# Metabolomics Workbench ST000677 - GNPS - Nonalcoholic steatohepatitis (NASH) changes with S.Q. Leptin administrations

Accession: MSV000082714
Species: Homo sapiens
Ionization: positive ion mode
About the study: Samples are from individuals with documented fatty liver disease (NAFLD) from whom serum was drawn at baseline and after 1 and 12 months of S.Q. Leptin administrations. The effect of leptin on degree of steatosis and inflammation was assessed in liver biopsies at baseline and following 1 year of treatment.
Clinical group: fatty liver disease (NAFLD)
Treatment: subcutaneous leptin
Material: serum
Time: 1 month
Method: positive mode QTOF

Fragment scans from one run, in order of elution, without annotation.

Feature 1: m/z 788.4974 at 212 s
59.0627	2
184.0776	5
397.2939	1
398.2958	5
770.5397	2
788.4952	100

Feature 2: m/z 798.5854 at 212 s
149.0220	13
167.0345	4
261.1461	3
279.1595	7
391.2843	100
408.3079	4
798.5792	35

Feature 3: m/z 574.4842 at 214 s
149.0228	11
205.0852	8
277.2160	19
279.1592	23
279.2310	21
373.3149	3
473.3629	3
487.3812	3
521.4363	4
539.4455	9
556.4483	2
557.4547	77
574.4785	100

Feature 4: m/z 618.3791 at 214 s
88.1129	12
337.2350	2
338.2346	2
339.2498	1
340.2494	1
441.3072	1
441.3220	1
523.4454	1
531.2684	1
531.2877	1
559.1884	1
601.4975	2
616.5154	1
618.3802	100

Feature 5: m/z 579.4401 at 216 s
300.2027	2
301.1402	41
302.2213	1
543.4742	2
561.4872	12
579.4366	100

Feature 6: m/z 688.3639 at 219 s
105.0700	6
149.0226	6
279.1599	4
280.1627	5
285.1690	6
391.2849	10
392.2881	13
393.2921	11
431.2278	22
511.2502	6
549.2691	11
551.2866	40
671.3422	55
688.3703	100

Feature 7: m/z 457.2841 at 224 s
173.0437	2
285.1679	2
303.2308	2
305.2482	4
323.2256	74
337.2417	5
341.2291	3
345.1563	4
345.1734	3
397.2729	24
401.2227	19
457.2834	100

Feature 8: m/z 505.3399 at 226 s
59.0631	16
133.0676	3
149.0210	4
328.2908	2
338.2140	2
391.2875	2
392.2900	3
447.3746	7
460.9428	2
469.3539	2
470.3603	3
487.4173	6
496.8796	4
505.3430	100

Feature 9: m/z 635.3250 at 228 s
59.0629	4
163.1132	1
219.1735	3
355.2171	3
361.0871	2
411.0638	2
467.1395	4
515.3255	1
523.2017	11
575.3200	1
575.3961	1
579.2603	17
618.4301	2
635.3257	100

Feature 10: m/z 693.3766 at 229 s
59.0629	2
301.1424	7
302.1437	9
303.1469	4
413.2672	14
414.2677	26
415.2733	21
633.1254	1
633.1658	1
633.3434	1
633.4311	3
635.2014	1
691.1771	1
693.3839	100

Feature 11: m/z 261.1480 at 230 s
54.9918	7
98.9764	100
99.9775	25
140.0020	43
140.9977	4
159.0035	9
159.0334	22
160.0012	22
160.0352	16
202.1024	7
243.1116	16
243.1776	8
261.1510	30

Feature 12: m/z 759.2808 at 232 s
59.0637	4
184.0749	15
185.0672	2
185.0801	2
219.1742	5
369.2202	2
524.2770	8
699.2043	2
699.2257	4
699.3241	2
699.3876	2
699.4182	2
701.3702	3
759.2819	100

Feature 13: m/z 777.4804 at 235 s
179.1037	7
219.1734	30
468.2116	4
524.2653	12
592.2608	3
630.3076	3
648.3283	28
673.4248	4
686.3707	6
704.3876	12
704.4171	7
717.4362	4
742.4327	5
777.4859	100

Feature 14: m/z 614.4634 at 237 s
177.0907	16
245.2283	5
263.2405	7
281.2479	34
299.2564	10
317.2662	24
335.1200	5
336.1275	4
561.4740	7
579.4908	15
579.5166	5
597.4727	3
597.5079	28
614.4629	100

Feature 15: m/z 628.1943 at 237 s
207.0333	5
223.0627	20
241.0751	3
266.9984	15
281.0515	17
297.0816	7
341.0177	15
355.0691	80
371.1006	100
429.0902	15
445.1198	27
593.1575	8
611.1678	7
628.1931	86

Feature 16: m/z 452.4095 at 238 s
149.1373	2
185.1323	2
319.2601	3
347.3055	2
399.3700	5
417.3761	100
435.3836	65

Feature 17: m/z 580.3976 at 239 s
119.0853	24
293.2081	3
301.1416	99
302.1437	100
302.2158	6
413.2803	6
443.2747	5
526.4807	5
544.4777	12
545.4908	5
562.4938	51
563.3765	80
563.4733	4
563.5697	4

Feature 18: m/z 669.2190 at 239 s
59.0615	14
219.1753	39
279.0876	7
279.1048	4
335.2124	2
413.2585	10
414.2796	2
548.8314	3
596.3882	11
597.4572	3
616.1898	2
633.3574	15
652.5144	5
669.2245	100

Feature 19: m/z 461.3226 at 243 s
71.0616	5
119.0864	1
120.0884	1
301.1531	2
401.2191	1
416.2139	3
417.3084	1
417.3180	3
417.3342	5
443.3706	7
443.3973	4
444.3563	1
461.3278	100

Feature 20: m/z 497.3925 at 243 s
59.0636	20
184.0744	8
377.1359	9
415.2632	10
437.0866	4
444.3756	2
447.3738	4
461.3813	6
462.4035	2
479.2313	2
479.4723	2
480.3969	6
480.4293	2
497.3879	100

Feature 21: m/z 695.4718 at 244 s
219.1724	68
242.1104	4
417.2817	3
417.3793	3
460.2869	3
580.5390	82
622.3932	7
635.4048	4
635.4586	6
637.3888	4
651.4550	3
678.4237	8
678.4551	27
695.4769	100

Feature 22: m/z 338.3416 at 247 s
59.0624	34
60.0655	6
60.0827	7
69.0716	1
97.1017	1
121.1012	1
135.1155	1
149.0221	2
256.2629	5
279.1604	2
280.0945	2
303.3041	7
321.3130	11
338.3408	100

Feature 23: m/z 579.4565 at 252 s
301.1401	46
526.4699	1
543.4778	4
544.4833	5
561.4883	9
562.4908	12
579.4552	100

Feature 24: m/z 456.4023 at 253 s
179.1812	8
245.2237	19
253.2547	7
263.2356	25
281.2473	96
297.2400	9
299.2546	31
327.2552	9
407.3565	17
414.2729	13
415.2732	68
421.4081	16
439.3767	100
456.4034	51

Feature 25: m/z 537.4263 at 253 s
59.0626	14
281.0401	1
281.0490	2
282.0471	2
282.0613	2
337.2010	3
433.2682	1
433.3020	3
435.3228	2
477.3170	4
477.3448	3
477.3735	1
519.4333	1
537.4258	100

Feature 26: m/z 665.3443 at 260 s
119.0853	9
133.0648	9
235.1488	3
237.1631	17
279.1218	6
307.1169	3
411.1809	8
413.1961	2
429.1907	5
441.1936	5
545.2563	4
603.4365	5
605.4307	4
665.3485	100

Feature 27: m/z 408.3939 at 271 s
71.0863	3
113.1321	5
149.0228	100
167.0336	17
261.1498	5
279.1585	12
391.2844	79
408.3928	4

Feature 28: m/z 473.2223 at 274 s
147.0199	10
147.1167	4
165.0298	4
210.9910	3
229.0021	4
305.0334	5
361.0951	12
417.1585	100
473.2213	51

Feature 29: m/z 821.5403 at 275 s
184.0734	4
219.1747	15
350.1707	39
512.2760	4
568.3373	32
603.3209	3
638.4872	4
702.4109	2
717.4724	2
762.4984	3
786.5043	100
804.5009	5
804.5318	5

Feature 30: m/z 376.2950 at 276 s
71.0888	4
88.1125	7
93.0670	5
123.0766	4
256.9522	2
256.9753	8
285.2821	4
341.2206	2
341.2657	11
341.2998	70
359.2398	5
359.3174	17
359.3317	30
376.2972	100

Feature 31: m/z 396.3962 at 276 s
59.0622	74
118.1236	6
319.2607	3
351.3466	5
351.3558	3
379.3056	5
379.3492	5
396.3912	100

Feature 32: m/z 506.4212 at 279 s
88.1128	63
116.1421	3
147.0248	5
175.0146	2
231.0747	2
321.0303	15
377.0913	42
393.2899	2
433.1588	28
488.3677	3
489.2155	52
489.3038	7
489.4381	3
506.4231	100

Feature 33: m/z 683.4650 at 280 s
59.0623	3
336.1808	2
454.1328	2
455.1303	4
509.1971	2
510.1882	11
511.1904	15
565.2350	2
566.2532	7
567.2530	16
621.3129	4
622.3163	18
623.3173	100
683.4625	67

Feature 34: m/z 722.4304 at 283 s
102.1284	32
509.1844	7
565.2444	6
621.3101	95
722.4250	100

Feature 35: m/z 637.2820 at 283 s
271.2103	3
279.1161	5
335.1774	3
453.1221	13
509.1906	32
525.1701	8
565.2479	25
581.2393	9
581.2679	10
619.3560	3
620.2749	4
621.3082	100
622.3150	11
637.2794	5

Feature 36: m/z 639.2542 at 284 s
223.0517	5
272.2092	7
279.1148	7
280.1182	6
335.1775	9
336.1810	10
453.1224	8
454.1266	10
509.1845	19
510.1882	23
565.2476	13
566.2503	33
621.3103	15
622.3130	100

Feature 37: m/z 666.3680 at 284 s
335.1776	2
433.1559	2
453.1221	2
509.1857	10
565.2470	10
621.3106	89
666.3690	100

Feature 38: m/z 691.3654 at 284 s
69.0461	1
71.0607	13
184.0743	2
301.1403	2
413.2721	12
471.1453	2
593.5208	1
621.3140	2
621.3246	1
638.1605	1
691.3613	100

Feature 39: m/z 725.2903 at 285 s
102.1270	2
622.3163	4
623.3112	5
624.3180	8
643.2930	100
684.2419	12
725.2883	63

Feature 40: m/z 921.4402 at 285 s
301.1414	18
643.2933	100
921.4453	69

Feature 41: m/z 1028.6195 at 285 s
391.2825	2
509.1858	3
565.2460	7
621.3102	100
638.3359	49
1028.6093	21

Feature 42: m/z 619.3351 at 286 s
309.2516	23
339.2495	35
431.1508	74
453.1254	28
456.3647	28
509.1830	100
565.2443	53
601.4985	33

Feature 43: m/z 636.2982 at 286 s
184.0799	7
301.2523	5
337.1487	11
509.1870	13
544.4730	19
565.2059	12
565.2578	16
619.2709	14
619.2993	59
619.3242	17
621.2672	5
621.3145	100
621.3515	8
636.3019	17

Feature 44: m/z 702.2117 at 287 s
223.0636	9
266.9996	6
281.0524	11
297.0815	7
341.0174	18
355.0687	44
371.1006	46
429.0889	32
445.1201	34
519.1396	3
643.2924	10
644.2977	25
667.1784	10
702.2147	100

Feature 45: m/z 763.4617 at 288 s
142.1319	2
143.1172	17
143.1540	100
184.0728	5
466.2999	2
481.3392	2
621.3212	3
643.2957	9
703.2975	29
703.4173	2
721.3317	3
722.2755	4
746.5026	4

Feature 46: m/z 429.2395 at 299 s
59.0617	1
88.1157	1
102.1309	1
128.9546	2
149.0900	2
165.0887	10
205.1293	1
394.3430	2
401.3499	1
429.2391	100

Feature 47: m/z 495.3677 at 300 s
59.0607	4
71.0829	2
125.0584	3
153.0560	5
301.1421	4
375.3373	2
413.2653	100
419.3557	15
419.3719	2
435.3601	3
495.3644	43

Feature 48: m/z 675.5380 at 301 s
184.0730	23
285.1349	2
285.1681	2
397.2804	2
397.2970	2
615.1815	4
615.4172	2
616.1585	1
616.1883	4
639.4376	1
657.4055	1
657.5303	1
658.4572	1
675.5440	100

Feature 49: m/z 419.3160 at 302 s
57.0708	2
71.0863	8
85.1005	6
121.0278	2
127.1469	10
149.0229	85
167.0339	2
275.1639	16
293.1761	7
419.3184	100

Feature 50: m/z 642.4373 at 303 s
105.0677	13
119.0880	3
385.3061	6
413.2603	4
505.3654	5
601.4330	5
601.4727	4
607.3920	3
607.5138	6
625.3358	5
625.3630	3
625.4119	100
625.4474	20
642.4316	75

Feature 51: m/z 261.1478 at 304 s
98.9742	100
99.9752	13
140.0027	37
140.9729	19
141.0002	18
158.9928	29
159.0408	25
160.0323	17
200.0718	14
201.0256	42
201.0602	23
202.1092	14
220.0665	24
226.1505	89

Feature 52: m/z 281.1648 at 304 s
121.0297	3
122.0309	4
123.0343	3
149.0223	61
150.0261	81
151.0283	100
205.0846	5
206.0858	6
207.0924	19
281.1650	27

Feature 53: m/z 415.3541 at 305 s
88.1096	11
119.0844	19
135.0800	7
151.0730	24
177.0878	9
191.1103	9
239.2337	10
295.1936	9
302.1273	5
303.1424	6
341.3067	56
359.3203	14
398.3709	14
415.3558	100

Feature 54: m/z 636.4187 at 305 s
88.1123	5
184.0741	2
257.1922	4
281.0976	2
303.1425	2
351.1818	3
382.2693	3
382.2858	4
507.1743	5
563.2303	18
619.2963	100
619.4223	6
636.4199	11

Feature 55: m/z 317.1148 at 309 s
57.0718	9
59.0621	19
98.9784	3
111.1167	13
128.9565	31
129.0756	7
214.9607	4
233.1393	18
256.9640	100
281.2601	41
282.2445	10
298.3062	21

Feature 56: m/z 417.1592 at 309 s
147.1148	6
162.9464	3
215.1399	3
223.0577	2
229.0039	5
271.2007	2
279.1118	6
305.0330	2
335.1768	10
348.2407	5
357.2492	18
361.0874	5
400.3475	4
417.1603	100

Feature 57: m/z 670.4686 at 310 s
119.0846	14
239.2295	6
239.2453	6
367.2839	4
373.3395	3
385.2931	31
501.3579	14
519.3689	48
625.3937	3
635.5120	7
635.5417	3
653.3720	4
653.4521	100
670.4722	99

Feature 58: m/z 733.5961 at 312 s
184.0729	22
675.5433	100
733.5947	23

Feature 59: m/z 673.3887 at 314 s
124.9956	17
184.0723	100
184.0884	15
395.3109	30
615.1940	28
673.3939	39

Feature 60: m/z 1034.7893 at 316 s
413.2675	12
414.2759	5
514.4692	4
638.4327	6
638.4537	5
643.2742	7
643.2958	7
644.2741	9
644.2983	18
644.3246	11
697.5275	100
698.5461	4
822.4766	7
1034.7958	89
